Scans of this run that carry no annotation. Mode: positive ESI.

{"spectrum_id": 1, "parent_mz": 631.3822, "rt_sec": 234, "Mz": [133.092, 89.064, 155.076, 177.120, 99.048, 87.048, 111.049, 173.089, 125.064, 129.060, 199.106, 131.076, 137.064, 305.173, 175.104, 151.102, 195.130, 629.347], "I": [100.00, 56.64, 45.65, 30.81, 22.91, 19.87, 17.99, 11.46, 11.15, 10.83, 9.55, 8.92, 8.56, 8.44, 8.06, 7.81, 7.76, 7.49]}

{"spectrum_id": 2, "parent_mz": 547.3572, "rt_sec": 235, "Mz": [130.091, 133.091, 89.063, 127.081, 404.243, 267.168, 88.043, 83.052, 123.085, 88.078, 177.117, 281.154, 424.208, 113.064, 145.092, 179.116, 175.099, 180.111], "I": [100.00, 48.49, 39.84, 24.69, 21.30, 19.10, 18.62, 16.70, 16.35, 16.21, 13.51, 12.24, 11.68, 11.61, 11.54, 11.46, 11.11, 10.83]}

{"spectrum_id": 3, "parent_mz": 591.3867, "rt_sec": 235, "Mz": [158.125, 133.092, 116.112, 89.063, 116.076, 177.120, 159.128, 98.101, 87.048, 574.383, 113.065, 72.084, 117.116, 131.077], "I": [100.00, 32.32, 28.74, 23.60, 12.92, 10.73, 8.59, 6.57, 4.03, 3.46, 2.86, 2.80, 2.16, 2.01]}

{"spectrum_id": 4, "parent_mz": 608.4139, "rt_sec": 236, "Mz": [133.092, 89.064, 177.121, 591.386, 158.125, 134.096, 221.148, 608.413, 265.176, 175.105, 131.076, 592.390, 87.047, 90.068, 309.204, 178.124, 593.398, 371.244], "I": [100.00, 56.64, 42.58, 18.62, 10.39, 7.39, 6.88, 6.34, 5.08, 5.06, 4.42, 4.35, 4.29, 3.53, 3.08, 2.41, 2.34, 2.07]}

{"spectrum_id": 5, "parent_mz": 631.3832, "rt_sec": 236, "Mz": [629.344, 628.352, 89.063, 133.093, 155.079, 209.088, 570.346, 177.121, 99.048, 111.048], "I": [100.00, 50.29, 8.20, 5.44, 4.59, 3.33, 2.97, 2.25, 2.23, 2.07]}

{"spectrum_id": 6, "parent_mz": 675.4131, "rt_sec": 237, "Mz": [673.374, 133.092, 89.064, 155.078, 177.120, 87.048, 99.049, 111.049, 173.090, 199.106, 144.109, 125.065, 129.060, 131.077, 287.166, 331.191, 134.096, 221.150], "I": [100.00, 80.62, 42.29, 35.96, 26.54, 21.24, 14.05, 13.82, 11.24, 8.36, 8.15, 7.95, 7.94, 7.27, 7.21, 6.68, 6.05, 5.62]}

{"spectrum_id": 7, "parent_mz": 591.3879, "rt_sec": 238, "Mz": [158.125, 133.092, 116.112, 89.064, 116.076, 159.127, 177.122, 98.101, 267.169, 144.108, 341.172, 87.048, 363.139, 329.168, 113.066, 345.167, 117.115, 72.084], "I": [100.00, 20.08, 19.53, 14.18, 13.57, 9.85, 7.34, 6.60, 6.16, 3.92, 3.31, 2.90, 2.88, 2.82, 2.30, 2.21, 2.20, 2.10]}

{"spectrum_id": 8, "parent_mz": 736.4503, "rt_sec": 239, "Mz": [130.093, 377.215, 395.226, 288.195, 144.109, 127.082, 560.335, 524.312, 83.053, 225.124, 359.203, 718.436, 148.104, 115.081, 133.093, 378.218, 396.230, 159.110], "I": [100.00, 53.32, 48.22, 44.07, 39.33, 34.72, 31.88, 23.44, 23.36, 23.17, 22.90, 20.75, 20.40, 17.07, 14.84, 13.04, 11.67, 11.61]}

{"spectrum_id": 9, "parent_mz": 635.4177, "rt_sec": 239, "Mz": [133.093, 89.064, 177.121, 87.048, 175.106, 134.096, 131.077, 221.149, 635.419, 178.123, 90.068, 219.131], "I": [100.00, 69.38, 39.21, 9.33, 6.65, 6.60, 4.85, 4.61, 4.08, 2.37, 2.20, 2.03]}

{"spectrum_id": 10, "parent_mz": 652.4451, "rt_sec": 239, "Mz": [133.092, 89.064, 177.121, 635.417, 221.150, 652.445, 636.421, 87.048, 131.077, 175.105, 134.096, 178.124, 265.180, 353.235, 90.067, 309.207, 397.266, 222.152], "I": [100.00, 54.93, 48.32, 21.46, 12.31, 11.69, 7.31, 6.78, 6.62, 6.29, 4.36, 4.33, 3.44, 3.37, 3.12, 2.72, 2.65, 2.44]}

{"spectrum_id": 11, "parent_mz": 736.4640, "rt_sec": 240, "Mz": [144.109, 133.093, 130.093, 89.064, 127.082, 377.216, 158.126, 719.444, 83.054, 395.228, 288.196, 560.335, 145.113, 115.081, 177.121, 102.096, 736.473, 155.078], "I": [100.00, 23.02, 22.39, 14.39, 13.85, 13.18, 12.35, 12.03, 10.55, 9.41, 9.11, 8.57, 8.20, 7.97, 7.95, 7.81, 7.30, 6.41]}

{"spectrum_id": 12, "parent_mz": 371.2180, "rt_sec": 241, "Mz": [347.187, 349.202, 89.065, 303.159, 331.189, 305.174, 133.093, 209.088, 99.049, 261.141, 83.052, 87.048, 111.049, 130.070, 287.161, 177.121, 193.073, 158.127], "I": [100.00, 91.94, 78.03, 64.40, 64.31, 53.66, 46.85, 46.85, 45.83, 45.83, 39.43, 36.33, 31.79, 29.20, 29.10, 23.73, 23.54, 23.43]}

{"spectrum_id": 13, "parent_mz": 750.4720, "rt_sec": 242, "Mz": [158.126, 144.110, 572.375, 116.113, 159.130, 83.054, 574.356, 115.082, 102.097, 116.077, 732.459, 145.113, 127.082, 573.379, 395.229, 377.217, 590.386, 162.121], "I": [100.00, 56.54, 12.46, 11.91, 8.75, 7.73, 6.33, 5.80, 5.33, 5.26, 5.18, 4.60, 4.26, 3.78, 3.31, 2.91, 2.82, 2.81]}

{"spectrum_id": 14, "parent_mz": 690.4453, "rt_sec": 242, "Mz": [130.093, 137.104, 305.192, 156.111, 123.087, 127.082, 381.249, 363.238, 249.162, 323.203, 145.094, 267.174, 274.180, 163.085, 88.081, 169.096, 287.180, 177.138], "I": [100.00, 40.45, 37.67, 30.88, 30.15, 24.65, 18.49, 16.92, 16.32, 16.09, 13.95, 13.70, 13.40, 11.07, 10.43, 9.81, 9.03, 8.98]}

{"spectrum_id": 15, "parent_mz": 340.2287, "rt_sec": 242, "Mz": [89.064, 133.093, 73.032, 87.048, 164.078, 124.083, 177.123, 209.091, 102.072, 109.069, 80.058, 183.073, 180.113, 136.082, 165.084, 110.077, 144.107, 83.052], "I": [100.00, 41.72, 34.57, 17.25, 17.08, 16.66, 15.91, 14.12, 13.16, 11.33, 9.91, 9.25, 7.83, 7.45, 7.21, 6.71, 6.41, 6.20]}

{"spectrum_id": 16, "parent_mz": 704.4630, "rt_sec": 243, "Mz": [144.110, 701.435, 702.438, 102.097, 127.083, 145.113, 130.094, 542.363, 102.060, 137.104, 170.127, 123.088, 83.054, 305.194, 145.095, 101.065, 363.239, 568.383], "I": [100.00, 61.57, 26.07, 11.31, 8.15, 8.10, 7.01, 5.77, 5.54, 4.27, 4.18, 3.63, 3.44, 3.42, 3.31, 2.87, 2.66, 2.49]}

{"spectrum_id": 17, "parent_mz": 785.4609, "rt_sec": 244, "Mz": [785.461, 133.094, 158.127], "I": [100.00, 0.84, 0.59]}

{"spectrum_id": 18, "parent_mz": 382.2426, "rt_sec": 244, "Mz": [89.064, 133.094, 251.095, 277.112, 180.112, 99.049, 177.122, 233.082, 87.049, 359.204, 189.053, 196.097, 207.067, 321.141, 218.111, 111.050, 145.026, 129.062], "I": [100.00, 49.37, 42.03, 40.84, 40.62, 34.11, 29.71, 28.73, 28.67, 23.16, 21.83, 19.97, 18.02, 17.66, 17.13, 16.95, 16.82, 15.35]}

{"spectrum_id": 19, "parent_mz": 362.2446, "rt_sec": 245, "Mz": [89.065, 133.094, 73.033, 169.144, 102.074, 177.123, 215.153, 146.105, 87.050, 124.088, 80.058, 203.129, 185.082, 170.071, 123.089, 120.088, 360.248, 90.069], "I": [100.00, 54.59, 44.51, 24.60, 21.69, 15.38, 13.72, 13.12, 12.52, 12.01, 10.99, 10.25, 8.86, 6.96, 6.84, 6.36, 5.44, 4.59]}

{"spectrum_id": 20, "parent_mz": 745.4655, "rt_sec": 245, "Mz": [745.466, 158.127, 144.111, 116.114, 742.440, 572.378, 83.054, 592.405, 116.078, 159.130, 590.387, 127.082, 115.082, 743.437, 98.102, 133.094, 574.390, 730.479], "I": [100.00, 23.62, 3.21, 2.52, 2.05, 1.87, 1.69, 1.31, 1.22, 1.20, 0.92, 0.90, 0.90, 0.87, 0.63, 0.59, 0.56, 0.53]}

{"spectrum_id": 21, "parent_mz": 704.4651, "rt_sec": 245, "Mz": [144.110, 130.094, 701.435, 127.082, 102.097, 123.087, 145.113, 83.054, 381.251, 702.439, 170.128, 137.104, 542.366, 102.061, 363.240, 145.097, 163.085, 510.338], "I": [100.00, 27.08, 19.56, 13.18, 9.92, 8.87, 8.78, 8.03, 7.96, 6.85, 5.87, 5.39, 4.95, 4.74, 4.28, 3.99, 3.89, 3.84]}

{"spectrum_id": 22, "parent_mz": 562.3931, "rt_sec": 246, "Mz": [144.110, 102.061, 123.088, 145.114, 102.097, 84.086, 87.049, 130.094, 233.168, 437.263, 193.134, 133.095, 562.390, 393.236, 289.197, 89.065, 137.105, 100.081], "I": [100.00, 12.49, 9.25, 8.90, 5.87, 4.58, 4.31, 3.97, 3.22, 3.07, 2.74, 2.66, 2.59, 2.54, 2.32, 2.23, 2.15, 2.13]}

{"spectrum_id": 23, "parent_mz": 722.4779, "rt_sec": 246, "Mz": [130.094, 381.251, 510.339, 127.083, 123.088, 83.054, 289.199, 144.111, 158.127, 307.210, 325.222, 288.198, 399.263, 511.342, 115.082, 193.135, 233.168, 564.374], "I": [100.00, 58.89, 54.35, 49.19, 40.31, 34.06, 32.03, 29.22, 21.61, 21.25, 19.45, 18.82, 18.58, 17.81, 16.37, 16.25, 15.83, 14.01]}

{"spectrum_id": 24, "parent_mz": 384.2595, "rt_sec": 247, "Mz": [89.065, 133.094, 102.073, 73.033, 177.124, 124.088, 87.050, 80.059, 90.069, 115.082, 131.078, 258.150, 134.097, 381.720, 58.047, 111.080, 146.103, 180.113], "I": [100.00, 68.26, 27.08, 24.15, 17.91, 15.03, 12.46, 12.30, 6.04, 4.35, 3.72, 3.49, 3.24, 3.24, 2.92, 2.86, 2.85, 2.18]}

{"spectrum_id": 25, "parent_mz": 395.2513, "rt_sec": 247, "Mz": [89.065, 133.094, 177.124, 144.085, 87.049, 102.073, 221.152, 331.195, 391.220, 80.059, 261.146, 134.097, 131.079, 178.128, 90.069, 287.163, 73.033, 393.241], "I": [100.00, 82.37, 44.17, 13.67, 10.12, 7.97, 7.16, 6.16, 5.94, 5.73, 5.64, 5.59, 5.38, 5.28, 4.79, 4.24, 4.11, 4.11]}

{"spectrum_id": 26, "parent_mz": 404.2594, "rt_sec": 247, "Mz": [133.094, 89.065, 233.085, 251.096, 277.114, 177.124, 218.113, 207.068, 99.051, 381.219, 87.049, 240.127, 144.085, 111.050, 196.099, 321.144, 189.054, 381.721], "I": [100.00, 93.34, 48.43, 40.71, 38.50, 35.72, 34.13, 30.07, 27.90, 27.12, 24.76, 22.86, 22.75, 22.04, 20.14, 18.31, 17.47, 16.86]}

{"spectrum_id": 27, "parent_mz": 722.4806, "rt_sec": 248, "Mz": [130.095, 381.252, 510.340, 127.084, 123.088, 83.054, 144.111, 289.200, 307.211, 193.135, 288.200, 325.223, 511.344, 233.169, 399.265, 115.083, 89.066, 156.112], "I": [100.00, 47.75, 43.09, 42.53, 34.20, 32.35, 31.57, 29.32, 19.59, 19.51, 17.13, 16.43, 16.21, 15.97, 15.92, 15.44, 13.78, 12.40]}

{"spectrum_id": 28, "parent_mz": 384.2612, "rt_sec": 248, "Mz": [89.066, 133.094, 73.033, 102.074, 80.060, 177.123, 124.087, 87.049, 348.241, 90.069, 209.092, 259.152, 258.157, 109.070, 134.101, 292.215, 181.094, 83.054], "I": [100.00, 70.80, 38.67, 29.05, 25.85, 20.96, 17.58, 12.92, 6.61, 6.57, 5.83, 5.79, 5.76, 5.62, 5.45, 5.25, 4.91, 4.77]}

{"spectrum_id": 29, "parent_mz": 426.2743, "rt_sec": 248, "Mz": [89.066, 133.095, 177.124, 99.051, 111.051, 424.299, 87.050, 144.087, 233.086, 83.054, 277.114, 403.237, 155.081, 207.068, 129.063, 196.099, 321.145, 116.077], "I": [100.00, 95.71, 51.99, 39.79, 35.84, 29.30, 27.00, 24.57, 23.25, 20.74, 18.92, 18.79, 16.01, 13.88, 13.63, 13.49, 13.14, 12.29]}

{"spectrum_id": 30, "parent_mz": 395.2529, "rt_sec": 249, "Mz": [89.065, 133.094, 177.126, 144.089, 124.085, 223.108, 185.081, 331.193, 221.155, 237.181, 123.089, 283.081, 73.032, 193.136, 171.126, 121.109, 180.113, 209.091], "I": [100.00, 71.04, 47.95, 18.64, 11.81, 11.51, 10.74, 8.91, 8.19, 8.13, 7.83, 7.54, 7.42, 7.30, 7.12, 6.65, 6.59, 6.53]}

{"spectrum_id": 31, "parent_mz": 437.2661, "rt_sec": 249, "Mz": [133.095, 89.065, 435.248, 99.050, 437.264, 393.237, 349.206, 391.220, 347.192, 87.050, 162.103, 111.050, 129.061, 305.177, 375.224, 419.250, 177.123, 83.054], "I": [100.00, 67.63, 64.11, 61.18, 59.52, 56.93, 54.20, 51.46, 38.77, 35.62, 34.38, 33.30, 30.00, 28.91, 28.39, 26.73, 26.34, 22.92]}

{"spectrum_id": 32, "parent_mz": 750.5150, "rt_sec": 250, "Mz": [158.128, 116.115, 574.398, 159.131, 144.112, 83.055, 592.411, 116.079, 115.083, 575.400, 127.083, 98.103, 593.414], "I": [100.00, 23.67, 11.43, 9.44, 9.34, 6.34, 5.80, 5.11, 3.82, 3.53, 3.04, 2.69, 2.06]}

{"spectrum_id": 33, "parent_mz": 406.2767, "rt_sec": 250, "Mz": [89.066, 133.095, 102.074, 73.034, 177.125, 80.060, 124.089, 87.051, 152.083, 221.150, 90.070, 134.098, 111.051, 146.103, 155.110, 277.115, 132.091, 115.082], "I": [100.00, 70.85, 29.15, 28.20, 20.48, 16.50, 12.33, 8.51, 5.86, 5.64, 5.26, 4.88, 4.41, 4.05, 4.01, 3.65, 3.63, 3.45]}

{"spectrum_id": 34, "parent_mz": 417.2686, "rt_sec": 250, "Mz": [133.095, 89.066, 177.124, 144.087, 134.099, 287.167, 102.074, 221.156, 123.089, 87.049, 193.078, 347.192, 124.090, 375.225, 261.147, 331.193, 83.054, 303.167], "I": [100.00, 91.50, 36.18, 13.88, 8.65, 8.01, 7.34, 6.84, 6.51, 6.43, 5.42, 5.32, 5.20, 5.02, 4.73, 4.61, 4.39, 4.25]}

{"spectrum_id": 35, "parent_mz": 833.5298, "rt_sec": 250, "Mz": [833.529, 229.080, 273.110, 830.498, 133.095, 203.061, 244.136, 831.502, 89.065, 829.498, 158.129, 419.187], "I": [100.00, 4.46, 3.30, 1.77, 0.99, 0.87, 0.83, 0.74, 0.74, 0.61, 0.54, 0.53]}

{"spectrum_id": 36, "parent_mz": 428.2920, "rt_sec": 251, "Mz": [89.066, 133.095, 73.034, 102.075, 177.124, 124.089, 87.050, 80.060, 158.129, 134.099, 155.111, 425.252, 425.753, 146.104, 83.056, 131.079, 111.052, 111.081], "I": [100.00, 84.23, 26.93, 24.39, 23.28, 18.49, 12.40, 11.55, 6.30, 4.89, 4.73, 4.44, 4.05, 4.03, 3.92, 3.65, 3.41, 3.36]}

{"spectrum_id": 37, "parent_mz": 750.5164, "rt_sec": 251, "Mz": [158.129, 592.411, 116.115, 159.132, 574.399, 593.415, 556.388, 83.055, 144.112, 116.079, 538.377, 127.084, 115.083, 575.403, 98.103], "I": [100.00, 17.77, 13.60, 9.30, 8.09, 6.29, 5.67, 5.29, 5.25, 4.40, 4.37, 3.60, 3.34, 2.91, 2.19]}

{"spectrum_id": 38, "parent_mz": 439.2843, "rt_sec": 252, "Mz": [133.095, 89.066, 177.125, 144.087, 221.155, 80.060, 73.033, 124.089, 435.250, 437.266, 347.194, 331.199, 131.079, 134.099, 90.069, 87.049, 166.100, 391.220], "I": [100.00, 82.91, 49.88, 16.14, 10.66, 8.29, 7.91, 7.53, 7.37, 6.27, 5.52, 5.44, 5.40, 5.35, 5.13, 4.81, 4.45, 4.44]}

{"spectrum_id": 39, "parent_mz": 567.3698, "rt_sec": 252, "Mz": [133.095, 89.066, 177.124, 87.051, 155.081, 111.051, 243.142, 137.070, 287.167, 113.068, 564.329, 565.338, 134.100, 239.165, 564.834, 195.137, 175.110, 199.112], "I": [100.00, 84.86, 28.98, 23.86, 23.84, 20.29, 12.89, 12.43, 10.52, 9.90, 9.44, 9.31, 9.23, 9.08, 9.04, 7.99, 7.76, 7.11]}

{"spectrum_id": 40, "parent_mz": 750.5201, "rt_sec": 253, "Mz": [158.129, 592.413, 116.115, 159.132, 83.055, 116.079, 574.401, 593.417, 127.085, 556.390, 538.378, 115.084, 98.103], "I": [100.00, 15.33, 11.49, 9.91, 7.43, 6.10, 5.46, 5.39, 5.16, 5.13, 4.60, 4.01, 3.04]}

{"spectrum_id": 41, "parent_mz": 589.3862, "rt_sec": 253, "Mz": [133.096, 89.066, 177.125, 158.129, 586.347, 155.082, 87.050, 111.052, 134.099, 199.111, 287.171, 586.846, 137.070, 113.068, 99.052, 243.141, 331.201, 195.137], "I": [100.00, 70.07, 31.79, 26.49, 18.65, 18.64, 17.87, 16.70, 11.36, 11.02, 11.00, 10.86, 10.24, 9.29, 8.54, 8.51, 7.18, 6.79]}

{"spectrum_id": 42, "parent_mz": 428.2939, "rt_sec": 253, "Mz": [89.066, 133.095, 158.129, 124.089, 102.074, 177.125, 73.034, 83.055, 80.060, 116.115, 301.140, 90.070, 87.049, 251.102, 116.078, 259.142, 123.088, 207.075], "I": [100.00, 63.92, 26.68, 21.88, 20.89, 20.13, 14.01, 13.28, 11.03, 10.61, 9.59, 9.55, 8.20, 6.10, 4.93, 4.79, 4.68, 4.68]}

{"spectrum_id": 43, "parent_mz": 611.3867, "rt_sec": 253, "Mz": [133.096, 89.066, 608.362, 177.125, 608.863, 155.082, 111.052, 87.050, 199.112, 137.070, 287.170, 609.363, 113.068, 243.142, 331.200, 95.056, 175.109, 375.229], "I": [100.00, 70.73, 36.36, 34.27, 21.70, 17.52, 15.73, 15.68, 11.18, 10.50, 10.50, 10.36, 10.30, 8.85, 8.04, 7.70, 7.22, 7.12]}

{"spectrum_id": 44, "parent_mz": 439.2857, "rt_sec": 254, "Mz": [133.095, 89.066, 177.124, 233.096, 144.087, 221.155, 124.088, 102.076, 437.280, 436.305, 195.125, 155.075, 193.080, 87.051, 180.119, 205.104, 134.099, 243.140], "I": [100.00, 90.19, 52.20, 49.10, 15.03, 14.56, 13.51, 11.35, 9.67, 9.29, 8.99, 8.78, 8.57, 8.06, 7.73, 7.39, 7.26, 7.01]}

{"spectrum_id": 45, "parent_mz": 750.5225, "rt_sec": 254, "Mz": [158.130, 592.415, 116.116, 159.133, 83.055, 116.080, 127.085, 593.418, 574.403, 556.391, 538.379, 115.084, 98.104], "I": [100.00, 13.48, 11.99, 9.23, 7.67, 6.39, 5.37, 4.93, 4.92, 4.59, 4.24, 4.09, 2.92]}

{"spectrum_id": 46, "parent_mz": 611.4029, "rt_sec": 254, "Mz": [133.096, 89.066, 177.126, 608.364, 155.082, 87.051, 608.866, 111.053, 137.070, 609.367, 199.113, 113.068, 195.139, 287.171, 134.099, 175.111, 243.142, 131.080], "I": [100.00, 62.40, 31.67, 19.87, 18.51, 16.38, 13.29, 12.37, 11.93, 10.14, 9.92, 9.59, 8.73, 8.67, 8.42, 7.98, 7.95, 7.66]}

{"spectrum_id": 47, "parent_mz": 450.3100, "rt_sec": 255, "Mz": [133.096, 89.067, 102.076, 177.126, 73.034, 124.089, 233.095, 87.051, 80.061, 134.099, 111.082, 239.144, 123.089, 178.129, 331.173, 249.063, 237.130, 447.265], "I": [100.00, 90.87, 35.30, 34.40, 28.61, 24.02, 18.23, 17.71, 15.95, 11.18, 8.15, 5.11, 4.59, 4.39, 4.39, 4.17, 4.03, 3.95]}

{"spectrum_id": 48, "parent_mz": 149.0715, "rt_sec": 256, "Mz": [105.042, 77.045, 149.072, 106.045, 95.057, 78.048], "I": [100.00, 31.47, 13.89, 9.58, 9.46, 2.28]}

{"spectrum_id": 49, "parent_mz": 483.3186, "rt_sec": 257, "Mz": [133.096, 89.067, 156.089, 177.126, 438.333, 466.331, 110.080, 144.089, 420.321, 467.333, 87.050, 439.333, 440.350, 124.090, 221.155, 102.075, 481.299, 437.272], "I": [100.00, 94.34, 51.71, 45.95, 39.89, 28.37, 24.58, 17.59, 13.07, 9.01, 9.00, 8.81, 8.76, 8.72, 8.70, 7.79, 7.70, 6.96]}

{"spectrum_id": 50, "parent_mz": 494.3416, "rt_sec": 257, "Mz": [89.067, 133.096, 102.076, 177.126, 124.090, 73.034, 80.061, 87.051, 491.301, 146.106, 155.112, 134.101, 90.071, 111.082, 184.090, 491.804, 221.156, 277.122], "I": [100.00, 98.05, 31.30, 25.76, 18.57, 17.79, 17.22, 13.50, 5.95, 5.76, 5.64, 5.40, 4.63, 4.39, 3.84, 3.49, 3.46, 3.32]}

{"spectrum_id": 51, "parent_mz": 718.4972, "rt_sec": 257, "Mz": [144.114, 158.131, 133.097, 127.086, 130.097, 145.117, 89.067, 83.056, 102.099, 379.243, 102.063, 115.085, 288.205, 361.230, 123.091, 177.127, 544.358, 542.378], "I": [100.00, 13.28, 10.81, 9.63, 9.48, 8.24, 7.59, 7.40, 6.76, 6.62, 6.49, 4.51, 4.15, 3.97, 3.92, 3.27, 2.96, 2.79]}

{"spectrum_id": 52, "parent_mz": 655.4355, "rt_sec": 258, "Mz": [133.097, 89.067, 177.127, 652.396, 87.051, 155.084, 137.070, 652.898, 111.053, 131.081, 195.139, 287.173, 331.202, 243.143, 113.069, 199.113, 134.100, 239.168], "I": [100.00, 65.38, 35.13, 14.99, 12.20, 10.39, 9.94, 9.92, 9.89, 9.66, 7.53, 7.04, 6.87, 6.68, 6.65, 6.62, 6.40, 6.09]}

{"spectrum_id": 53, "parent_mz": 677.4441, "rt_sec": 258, "Mz": [133.097, 89.067, 177.126, 674.412, 674.913, 155.083, 87.051, 675.417, 111.053, 131.081, 137.071, 144.113, 199.113, 287.172, 113.069, 243.143, 134.100, 175.111], "I": [100.00, 62.38, 36.12, 34.97, 23.02, 15.14, 13.92, 11.94, 10.68, 9.70, 8.40, 8.06, 8.06, 7.99, 7.76, 7.66, 7.53, 7.31]}

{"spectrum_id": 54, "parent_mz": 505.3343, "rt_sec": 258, "Mz": [133.097, 89.067, 177.126, 144.089, 221.158, 124.090, 503.307, 102.076, 166.104, 481.300, 437.270, 131.081, 134.099, 155.112, 193.082, 87.050, 90.070, 178.130], "I": [100.00, 82.32, 46.02, 26.78, 12.98, 10.97, 10.11, 8.50, 8.20, 7.79, 6.79, 6.58, 6.52, 6.48, 5.66, 5.63, 5.08, 4.98]}

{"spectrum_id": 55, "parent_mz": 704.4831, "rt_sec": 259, "Mz": [144.114, 130.097, 127.086, 123.091, 524.368, 145.117, 83.056, 233.174, 102.100, 102.064, 381.261, 288.205, 89.067, 289.206, 101.068, 156.115, 133.097, 170.132], "I": [100.00, 20.76, 14.70, 10.52, 8.99, 8.55, 8.48, 8.23, 7.35, 6.87, 6.00, 5.10, 5.00, 4.89, 4.73, 4.64, 4.52, 4.41]}

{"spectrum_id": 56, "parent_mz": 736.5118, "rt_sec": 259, "Mz": [144.114, 158.131, 102.100, 145.117, 83.056, 102.064, 558.377, 127.086, 115.085, 379.245, 734.497, 302.223, 159.135, 361.233, 89.067, 170.133, 716.484, 540.364], "I": [100.00, 13.78, 13.18, 7.71, 6.48, 5.76, 5.14, 5.00, 4.28, 4.17, 3.78, 3.73, 3.69, 2.77, 2.72, 2.54, 2.46, 2.45]}

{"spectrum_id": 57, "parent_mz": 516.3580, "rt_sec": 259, "Mz": [133.097, 89.067, 102.076, 177.127, 124.091, 80.061, 73.035, 87.051, 513.318, 155.114, 134.101, 146.105, 90.071, 184.090, 481.303, 514.317, 221.157, 131.081], "I": [100.00, 77.07, 29.71, 28.84, 21.72, 14.66, 14.50, 11.46, 7.40, 6.05, 5.85, 5.79, 4.84, 4.45, 4.34, 4.24, 4.12, 3.50]}

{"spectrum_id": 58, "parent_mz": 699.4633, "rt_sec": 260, "Mz": [133.097, 144.114, 89.067, 177.128, 696.431, 696.931, 130.097, 87.052, 697.432, 127.086, 111.053, 155.084, 243.143, 83.056, 113.069, 131.081, 137.071, 123.091], "I": [100.00, 66.11, 61.15, 35.07, 25.67, 19.17, 16.06, 12.63, 11.02, 10.21, 9.58, 8.96, 8.33, 8.21, 7.97, 7.55, 7.52, 7.31]}

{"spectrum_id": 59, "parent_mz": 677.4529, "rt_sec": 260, "Mz": [133.097, 89.067, 177.127, 144.114, 87.051, 155.083, 674.414, 674.913, 331.205, 137.072, 131.082, 111.053, 287.172, 239.170, 175.111, 158.131, 113.069, 375.233], "I": [100.00, 64.65, 35.21, 16.02, 13.89, 13.31, 10.44, 10.31, 9.96, 9.45, 8.91, 8.74, 7.86, 7.45, 7.31, 7.24, 6.73, 6.54]}

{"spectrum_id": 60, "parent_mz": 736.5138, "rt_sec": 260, "Mz": [144.115, 158.132, 102.100, 145.118, 83.057, 159.135, 102.064, 89.067, 127.086, 115.086, 133.098, 302.224, 558.377, 379.246, 170.133, 560.394, 718.502, 116.117], "I": [100.00, 21.95, 14.71, 8.12, 7.68, 5.99, 5.66, 5.22, 5.12, 4.46, 4.27, 3.59, 3.26, 2.92, 2.91, 2.57, 2.52, 2.44]}

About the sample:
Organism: Homo sapiens
Mass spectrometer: maXis
Extract: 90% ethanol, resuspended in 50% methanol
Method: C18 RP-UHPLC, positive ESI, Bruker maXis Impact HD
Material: feces (swab extract)
Study: feeding study
Tags: human, fecal, swab wash test
